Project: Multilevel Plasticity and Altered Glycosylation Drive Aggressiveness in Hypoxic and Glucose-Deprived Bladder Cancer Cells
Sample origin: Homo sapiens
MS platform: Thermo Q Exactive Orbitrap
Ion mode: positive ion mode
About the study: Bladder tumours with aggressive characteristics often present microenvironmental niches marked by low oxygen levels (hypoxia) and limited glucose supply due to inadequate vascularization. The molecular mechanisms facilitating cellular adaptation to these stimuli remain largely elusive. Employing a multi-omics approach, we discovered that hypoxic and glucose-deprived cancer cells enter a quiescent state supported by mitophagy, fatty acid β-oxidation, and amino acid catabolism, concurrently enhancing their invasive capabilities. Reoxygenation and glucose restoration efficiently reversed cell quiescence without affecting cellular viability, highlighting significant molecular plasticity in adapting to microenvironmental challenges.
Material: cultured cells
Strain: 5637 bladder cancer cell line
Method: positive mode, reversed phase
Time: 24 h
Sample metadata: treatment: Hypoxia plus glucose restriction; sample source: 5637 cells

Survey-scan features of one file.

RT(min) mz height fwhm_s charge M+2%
0.81 214.0062 7.6e5 5 - -
0.81 169.9858 7.3e5 5 - -
0.81 150.1125 6.6e5 13 - -
0.81 120.0658 5.3e5 6 - -
0.81 156.0267 5.3e5 5 - -
0.81 243.1833 5.2e5 4 - -
0.81 96.9223 4.9e5 5 - -
0.81 112.8961 4.1e5 4 - -
0.81 133.0608 3.8e5 4 - -
0.81 155.0427 3.8e5 4 - -
0.83 162.1124 1.5e7 8 1 1
0.83 148.0604 1.1e7 6 - -
0.83 130.0500 4.6e6 8 - -
0.83 84.0814 4.4e6 6 - -
0.83 146.1175 2.2e6 5 - -
0.83 134.0448 2.0e6 8 - -
0.83 192.0242 1.8e6 5 - -
0.83 170.0423 1.6e6 5 - -
0.83 142.9481 1.5e6 10 - -
0.83 164.9300 1.2e6 8 - -
0.83 80.9485 1.1e6 5 - -
0.83 102.0555 6.1e5 8 - -
0.83 154.0586 5.3e5 5 - -
0.83 136.0480 5.2e5 4 - -
0.83 180.9039 5.0e5 8 - -
0.83 170.0327 3.9e5 5 - -
0.83 82.9456 3.9e5 5 - -
0.85 132.0769 4.8e7 10 1 1
0.85 116.0709 1.5e7 6 1 -
0.85 118.0865 8.0e6 8 1 -
0.85 98.9847 2.3e6 9 - -
0.85 121.0651 1.3e6 102 1 -
0.85 133.0739 5.0e5 10 - -
0.85 81.0535 4.6e5 5 - -
0.85 332.5616 4.3e5 5 - -
0.85 104.1024 3.8e5 8 - -
0.85 664.1150 3.8e5 5 - -
0.87 123.0555 1.5e6 13 - -
0.87 134.0271 1.4e6 5 - -
0.87 136.0617 1.4e6 9 - -
0.87 163.1229 8.0e5 8 - -
0.87 162.0761 6.8e5 5 - -
0.87 348.0701 6.0e5 4 - -
0.87 163.1117 5.5e5 413 1 -
0.89 122.0967 2.9e6 5 - -
0.89 111.0921 9.5e5 277 - -
0.89 136.0757 5.4e5 9 - -
0.89 115.0757 5.3e5 104 - -
0.89 137.0597 5.0e5 251 - -
0.91 132.1019 2.6e6 8 1 5
0.91 86.0971 5.2e5 6 - -
0.91 217.1046 4.3e5 8 - -
0.91 128.1436 3.7e5 6 - -
0.93 74.0608 7.7e5 220 - -
0.96 172.9564 2.5e6 14 1 33
0.96 149.9404 8.1e5 25 - -
0.96 133.9270 7.1e5 21 - -
0.96 115.9578 5.7e5 10 - -
0.96 218.9842 4.3e5 13 - -
0.96 130.9331 4.2e5 19 - -
0.98 131.9299 2.2e6 21 - -
0.98 193.9301 1.6e6 18 - -
0.98 177.9577 1.1e6 14 - -
0.98 181.9794 6.6e5 14 - -
0.98 234.9565 6.4e5 12 - -
0.98 199.9900 6.1e5 13 - -
0.98 195.9683 4.7e5 15 - -
1.00 134.0394 2.2e6 13 - -
1.00 127.9796 1.6e6 13 - -
1.02 110.0205 1.6e6 12 - -
1.02 123.0406 7.1e5 12 1 26
1.02 102.0344 7.0e5 12 - -
1.02 157.0835 4.4e5 17 - -
1.04 98.5126 4.9e6 14 - -
1.04 143.0396 3.6e6 13 1 8
1.04 154.9902 2.9e6 13 1 -
1.04 89.5074 2.5e6 14 - -
1.04 111.0237 5.4e5 18 - -
1.06 148.9770 8.2e5 5 - -
1.08 120.0239 7.6e6 173 - -
1.08 102.0135 3.8e6 50 1 -
1.08 125.9865 2.8e6 14 - -
1.08 79.0187 6.6e5 10 - -
1.11 169.9773 1.2e6 13 - -
1.11 144.9821 6.8e5 13 - -
1.13 136.0294 4.3e5 18 - -
1.13 317.1148 4.0e5 19 - -
1.13 224.9484 3.9e5 17 - -
1.15 128.9509 9.6e6 18 1 -
1.15 163.0390 6.3e6 23 - -
1.15 126.9556 6.2e5 18 - -
1.15 210.9328 4.2e5 14 - -
1.15 186.9926 4.0e5 18 - -
1.17 148.9771 3.0e6 18 - -
1.17 172.9771 2.4e6 15 1 -
1.17 79.0186 6.5e5 5 - -
1.19 146.9613 1.1e6 18 - -
1.19 233.0107 4.0e5 28 - -
1.21 79.0219 4.5e6 68 1 -
1.21 119.0858 2.0e6 215 - -
1.21 73.0656 1.8e6 78 1 -
1.21 155.9743 6.9e5 77 - -
1.24 163.0390 7.2e6 36 - -
1.24 159.9692 2.6e6 59 1 -
1.24 158.9614 2.2e6 44 - -
1.24 159.0652 1.1e6 121 1 -
1.24 133.0860 1.0e6 78 - -
1.24 109.1016 1.0e6 255 - -
1.24 139.1118 8.0e5 282 - -
1.24 161.0961 7.6e5 253 - -
1.24 102.9707 6.3e5 39 - -
1.24 125.9612 5.6e5 17 - -
1.24 127.1119 4.8e5 183 - -
1.24 195.0653 4.8e5 135 - -
1.24 125.0963 4.5e5 297 - -
1.26 141.9587 1.2e7 67 1 -
1.26 103.0394 3.0e6 26 1 2
1.26 140.9617 2.2e6 266 1 18
1.26 101.0602 2.0e6 78 1 -
1.26 107.9509 1.4e6 22 - -
1.26 110.0092 8.6e5 335 1 -
1.26 128.0195 8.5e5 73 1 19
1.26 139.9633 7.3e5 203 - -
1.26 87.0447 4.3e5 49 - -
1.26 158.9722 4.3e5 78 - -
1.28 99.0810 1.1e6 55 - -
1.28 70.0134 9.3e5 49 - -
1.28 79.0186 7.9e5 8 - -
1.28 136.0304 6.3e5 17 - -
1.30 137.0458 5.9e7 5 - -
1.30 308.0908 1.6e7 5 - -
1.30 123.0555 1.1e7 5 1 -
1.30 159.0277 6.5e6 5 - -
1.30 182.0812 4.4e6 4 - -
1.30 136.0757 1.4e6 5 - -
1.30 165.0546 1.0e6 4 - -
1.30 174.0342 7.8e5 4 - -
1.30 136.0618 7.5e5 5 - -
1.30 147.0441 3.9e5 13 - -
1.30 185.9848 3.9e5 8 - -
1.32 136.0124 6.1e5 28 - -
1.36 136.0137 5.8e5 17 - -
1.39 136.0316 5.2e5 9 - -
1.41 79.0187 6.2e5 28 - -
1.43 130.9666 7.3e6 54 1 -
1.43 148.9771 2.6e6 10 - -
1.43 201.0083 5.0e5 85 - -
1.43 128.9713 5.0e5 50 - -
1.45 132.1020 1.5e7 8 1 -
1.45 86.0971 2.5e6 12 1 -
1.47 268.1039 8.6e5 5 - -
1.47 269.0879 7.3e5 5 - -
1.47 291.0698 5.0e5 5 - -
1.47 284.0988 4.1e5 5 - -
1.49 128.1072 1.4e6 441 - -
1.49 163.1229 7.6e5 43 - -
1.49 164.0423 7.0e5 279 - -
1.49 236.1128 6.8e5 112 - -
1.56 130.0081 9.6e5 235 - -
1.60 276.8966 4.9e5 66 - -
1.69 171.9930 2.4e6 204 1 -
1.69 148.9771 2.0e6 13 - -
1.73 166.0863 2.1e7 4 1 -
1.73 120.0810 1.9e7 5 1 -
1.73 103.0547 8.3e5 4 - -
1.75 125.9865 5.3e6 30 - -
1.82 163.0390 6.1e6 294 - -
1.82 220.1180 1.3e6 4 - -
1.86 102.0135 3.5e6 135 - -
1.86 113.9663 5.5e5 5 - -
1.86 99.0142 3.9e5 21 - -
1.88 232.1544 2.3e6 5 - -
1.88 136.0301 4.7e5 22 - -
1.92 131.9744 1.8e6 239 - -
1.92 710.0766 7.4e5 6 - -
1.92 710.2199 4.9e5 6 - -
1.94 621.3181 7.9e5 5 - -
1.94 621.4434 7.1e5 6 - -
1.94 709.9332 5.6e5 5 - -
1.94 621.1929 5.5e5 5 2 -
1.94 621.5687 4.1e5 6 - -
1.94 709.7902 3.8e5 6 - -
1.98 298.0968 1.1e7 5 1 4
1.98 188.0707 4.5e6 4 1 -
1.98 205.0971 4.5e6 4 1 -
1.98 136.0617 9.2e5 5 - -
2.00 200.0473 1.1e8 5 1 32
2.00 154.0418 2.8e7 5 - -
2.00 156.0388 8.7e6 5 1 -
2.00 84.0814 4.9e6 135 - -
2.00 118.0654 2.3e6 5 - -
2.00 141.0102 4.7e5 4 - -
2.05 167.1067 7.4e5 26 - -
2.09 225.1097 4.0e5 21 - -
2.11 125.9865 6.5e6 21 - -
2.11 174.1853 1.2e6 11 1 -
2.13 136.0116 4.0e5 5 - -
2.17 155.1067 5.7e5 31 - -
2.17 110.5221 4.3e5 8 - -
2.19 130.1592 5.0e6 23 1 -
